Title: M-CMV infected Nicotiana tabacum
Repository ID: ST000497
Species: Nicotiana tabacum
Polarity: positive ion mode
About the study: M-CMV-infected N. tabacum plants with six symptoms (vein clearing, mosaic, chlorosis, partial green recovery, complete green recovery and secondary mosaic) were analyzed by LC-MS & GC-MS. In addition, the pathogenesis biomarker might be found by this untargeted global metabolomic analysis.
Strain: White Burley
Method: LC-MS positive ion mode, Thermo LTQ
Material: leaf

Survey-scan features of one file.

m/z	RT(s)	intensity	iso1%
336.3	234	1.8e4	-
856.2	234	1.8e4	-
495.3	234	1.6e4	-
512.5	234	1.2e4	-
700.4	234	1.1e4	66
510.2	235	3.7e4	38
501.2	235	3.6e4	19
472.3	235	3.4e4	-
957.3	235	3.1e4	-
513.4	235	1.6e4	-
969.6	235	1.6e4	-
913.2	235	1.3e4	-
912.6	235	1.2e4	-
476.3	235	4.5e4	-
477.4	235	2.5e4	-
619.5	235	1.6e4	-
415.4	235	2.9e4	-
620.1	235	2.3e4	43
625.5	235	2.1e4	-
602.4	235	1.2e4	-
233.1	236	3.8e4	-
193.3	236	2.7e4	-
467.3	236	2.4e4	-
293.4	236	2.3e4	-
216.2	236	2.3e4	-
468.2	236	1.7e4	-
160.2	236	1.6e4	-
272.2	236	1.3e4	-
542.4	236	1.2e4	-
470.2	236	1.2e4	-
519.2	236	3.9e4	-
541.5	236	2.0e4	-
603.2	236	2.0e4	-
399.5	236	1.2e4	-
364.2	236	1.0e4	-
362.2	237	2.5e4	-
341.3	237	2.1e4	32
414.3	237	2.0e4	-
419.5	237	1.6e4	-
363.2	237	1.4e4	-
981.4	237	1.2e4	-
282.2	237	1.2e4	-
367.2	237	1.1e4	-
991.6	237	1.0e4	-
381.4	237	3.0e4	23
85.0	237	1.8e4	-
340.3	237	1.2e4	-
494.2	237	1.1e4	-
499.4	237	1.0e4	-
355.3	237	2.8e4	-
451.2	237	2.3e4	-
316.3	237	1.9e4	-
333.2	237	1.6e4	-
317.3	237	1.4e4	-
357.3	237	1.4e4	-
351.2	237	1.3e4	-
334.2	237	1.0e4	-
189.1	238	3.3e4	-
356.3	238	3.0e4	-
467.8	238	1.4e4	-
296.1	238	1.1e4	-
238.2	238	3.4e4	-
490.2	239	1.0e4	-
218.1	239	1.9e4	-
303.5	240	6.0e4	-
603.2	240	4.2e4	-
604.2	240	3.5e4	45
534.2	240	3.0e4	-
777.3	240	2.7e4	48
321.2	240	1.8e4	-
322.3	240	1.2e4	-
606.4	240	1.1e4	-
528.4	240	1.1e4	-
496.4	240	1.0e4	-
318.4	240	4.9e4	-
320.2	240	4.2e4	-
602.1	240	2.9e4	-
299.6	240	2.9e4	-
323.4	240	2.7e4	-
401.2	240	1.2e4	-
463.4	240	1.0e4	-
853.5	240	1.0e4	-
479.4	240	5.4e4	34
264.2	240	3.4e4	-
474.3	240	2.3e4	-
173.1	241	6.0e4	-
840.3	241	2.5e4	-
620.0	241	2.4e4	-
473.4	241	1.6e4	-
242.2	241	1.4e4	-
265.2	241	1.2e4	-
493.6	241	1.2e4	-
262.2	241	1.1e4	-
221.2	241	1.1e4	-
621.4	241	1.0e4	-
700.2	241	2.4e4	-
511.5	241	2.2e4	-
805.3	241	2.0e4	-
408.2	241	1.4e4	-
452.3	241	1.3e4	-
287.2	242	5.6e4	-
413.4	242	4.3e4	-
225.2	242	3.5e4	-
224.2	242	3.4e4	-
414.5	242	2.8e4	-
247.2	242	2.2e4	-
226.2	242	2.1e4	-
281.4	242	2.1e4	-
346.2	242	3.4e4	20
246.2	242	2.2e4	-
678.3	242	1.1e4	-
308.2	243	3.0e4	-
230.2	243	1.8e4	-
313.3	243	1.5e4	-
417.4	243	1.2e4	-
380.4	243	1.1e4	-
498.5	243	1.1e4	-
503.3	243	2.2e4	-
475.3	243	2.2e4	-
373.4	244	2.9e4	-
478.3	244	1.7e4	-
147.1	244	1.7e4	-
512.2	244	1.5e4	-
368.3	244	1.5e4	-
605.3	244	1.2e4	58
526.2	244	1.2e4	-
805.3	244	4.4e4	39
700.4	244	3.0e4	41
395.3	244	2.3e4	-
867.4	244	1.7e4	49
876.3	244	1.4e4	80
586.9	244	1.3e4	-
340.4	244	1.1e4	-
539.4	244	3.3e4	-
548.0	244	2.4e4	-
192.1	244	2.0e4	-
114.1	244	1.5e4	-
339.4	244	1.5e4	-
441.4	244	1.4e4	-
533.5	244	1.3e4	-
627.5	244	1.3e4	-
333.3	244	1.2e4	-
851.5	244	1.0e4	-
404.4	245	5.2e4	36
294.3	245	2.1e4	-
838.3	245	1.6e4	-
308.2	245	3.1e4	-
365.5	245	1.5e4	-
855.4	245	1.5e4	42
377.3	245	1.3e4	-
80.2	245	1.1e4	-
836.4	245	1.1e4	-
981.4	246	5.1e4	59
555.6	246	1.2e4	58
307.4	246	1.0e4	-
486.2	246	1.3e4	-
493.5	246	1.0e4	-
491.5	247	1.2e4	-
716.3	247	1.2e4	-
469.3	247	1.1e4	-
558.6	247	1.1e4	-
359.4	247	1.0e4	-
845.5	247	5.5e4	-
536.3	247	3.3e4	45
244.2	247	3.3e4	-
397.3	247	2.8e4	-
268.2	247	2.3e4	-
249.1	247	1.8e4	-
829.9	247	1.6e4	-
538.2	247	1.5e4	-
447.5	247	1.5e4	-
269.2	247	1.3e4	-
354.2	247	1.3e4	-
430.4	247	1.1e4	-
847.6	247	1.1e4	-
524.4	247	1.1e4	-
273.3	247	1.0e4	-
487.3	247	1.0e4	-
457.4	248	5.1e4	31
419.4	248	1.4e4	-
445.4	248	1.4e4	-
292.3	248	1.1e4	-
298.2	248	1.1e4	-
483.7	249	1.3e4	-
593.3	250	3.7e4	-
570.3	250	1.3e4	-
599.5	250	2.6e4	-
575.4	250	1.8e4	41
520.4	250	1.6e4	-
493.7	250	1.5e4	-
584.3	250	1.3e4	-
687.3	250	1.2e4	-
897.9	250	1.2e4	69
853.4	250	1.1e4	-
547.3	251	5.5e4	-
531.3	251	4.7e4	-
991.5	251	4.4e4	70
494.5	251	3.2e4	36
532.3	251	2.8e4	-
670.5	251	2.7e4	-
